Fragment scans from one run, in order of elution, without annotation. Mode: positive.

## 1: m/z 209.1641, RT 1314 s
82.0652 4
83.0855 5
84.0808 4
96.0808 6
100.1121 98
110.0602 12
127.0867 66
139.0867 100
192.1385 9
209.1651 49

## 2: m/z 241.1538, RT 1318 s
100.1121 3
113.1074 3
114.0914 10
128.0707 3
143.1181 10
171.1494 5
197.1650 3
205.1337 8
223.1442 100
224.1283 26

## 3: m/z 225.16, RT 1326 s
98.0965 66
105.0335 12
143.1180 12
147.0442 12
196.1334 20
198.1488 6
207.1493 100
208.1333 35
211.0095 7
220.0149 5

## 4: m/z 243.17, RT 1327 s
100.1121 9
117.1387 5
127.1231 7
197.1651 4
207.1494 18
208.1335 4
225.1598 55
226.1440 100

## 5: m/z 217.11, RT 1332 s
111.0441 6
111.0805 4
155.0704 100
173.0810 45
199.0967 46

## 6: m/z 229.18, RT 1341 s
57.0540 5
67.8793 5
86.0669 5
145.1799 5
164.0296 5
176.8519 6
209.1649 28
210.9450 9
211.1715 100
212.0826 5

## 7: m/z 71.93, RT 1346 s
50.8490 87
51.5297 90
52.3530 75
53.1737 75
57.3664 82
62.8346 100
66.1850 85
69.1147 83
69.3649 80
69.6562 86

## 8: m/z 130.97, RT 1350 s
89.9399 4
112.9558 100
119.9755 3
130.9665 60

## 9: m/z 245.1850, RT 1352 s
100.1121 19
117.1387 8
209.1650 100
210.1491 7
227.1756 58

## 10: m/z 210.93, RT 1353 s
100.1121 19
101.1154 18
127.0867 10
128.0900 11
139.0867 16
140.0900 18
166.9332 4
169.9063 100
187.9168 47
193.1415 4

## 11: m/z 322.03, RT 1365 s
223.0394 6
251.0343 53
295.0242 71
304.0245 100
305.0280 5

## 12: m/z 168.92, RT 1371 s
109.0648 32
119.9513 47
127.0390 39
131.9496 22
150.9147 100
151.0756 60
151.1116 35
151.8958 53
157.0362 22
157.0457 39

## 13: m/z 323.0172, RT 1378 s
223.0393 6
251.0342 58
295.0240 78
304.0244 79
305.0279 17
323.0190 100

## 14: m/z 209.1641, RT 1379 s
83.0855 5
84.0808 5
96.0808 6
100.1121 100
110.0601 13
127.0867 61
139.0867 92
190.9333 5
192.1384 9
209.1651 29

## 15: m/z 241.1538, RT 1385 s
100.1121 4
113.1074 3
114.0914 11
128.0706 3
143.1180 9
171.1493 5
197.1650 4
205.1337 9
223.1441 100
224.1283 27

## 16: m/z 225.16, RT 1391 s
98.0964 67
105.0335 16
143.1179 12
147.0441 17
194.9379 8
196.1333 19
207.1493 100
208.1332 34
211.0094 11
220.0146 7

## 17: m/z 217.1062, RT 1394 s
111.0441 6
111.0805 4
155.0704 100
173.0810 44
199.0966 47

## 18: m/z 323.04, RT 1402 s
223.0391 9
251.0341 77
295.0239 100
304.0243 97
305.0278 21

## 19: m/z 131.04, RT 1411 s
112.9559 100
119.9506 5

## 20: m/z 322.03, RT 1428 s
223.0392 3
251.0342 30
295.0240 40
304.0244 100

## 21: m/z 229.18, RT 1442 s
67.0010 4
100.1123 5
108.0443 13
119.9508 6
124.9705 4
151.0394 4
157.9341 4
209.1647 21
210.9458 6
211.1717 100

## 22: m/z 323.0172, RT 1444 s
223.0393 7
251.0343 56
295.0241 73
304.0245 76
305.0279 17
323.0191 100

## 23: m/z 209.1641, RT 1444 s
83.0855 7
84.0808 5
96.0808 5
100.1121 100
110.0602 13
127.0867 64
139.0867 95
190.9334 5
192.1385 9
209.1651 25

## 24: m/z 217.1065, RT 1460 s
111.0441 6
111.0804 4
155.0703 100
173.0809 46
199.0965 45

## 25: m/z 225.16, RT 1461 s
98.0964 69
105.0335 17
143.1179 12
147.0441 17
196.1333 21
202.0042 6
207.1492 100
208.1331 39
211.0094 15
220.0147 11

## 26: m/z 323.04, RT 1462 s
223.0392 9
251.0341 75
295.0240 100
304.0244 94
305.0278 20

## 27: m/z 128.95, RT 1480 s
70.9575 7
83.0854 16
96.9609 100
110.9604 11
111.0442 7
111.0804 14
114.9713 11
119.9509 13
124.9674 14
128.9507 16

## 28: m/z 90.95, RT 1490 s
50.9052 21
65.9028 23
78.9989 100
79.0430 25
82.9719 23
84.9939 25
88.0044 53

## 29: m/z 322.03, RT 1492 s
251.0341 25
295.0240 34
304.0242 100

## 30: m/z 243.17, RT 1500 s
100.1120 7
117.1387 5
127.1229 5
197.1647 4
207.1493 11
208.1333 4
225.1597 55
226.1438 100

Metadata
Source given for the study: environmental samples
MS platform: LTQ Orbitrap Velos Pro
Preparation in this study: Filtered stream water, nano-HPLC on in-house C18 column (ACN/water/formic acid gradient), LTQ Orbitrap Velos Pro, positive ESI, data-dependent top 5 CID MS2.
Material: stream water
Health: hydraulic fracturing unimpacted
Treatment: DBNPA biocide
Setting: East Elk stream
Microcosm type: biotic
Time: day 0
Title: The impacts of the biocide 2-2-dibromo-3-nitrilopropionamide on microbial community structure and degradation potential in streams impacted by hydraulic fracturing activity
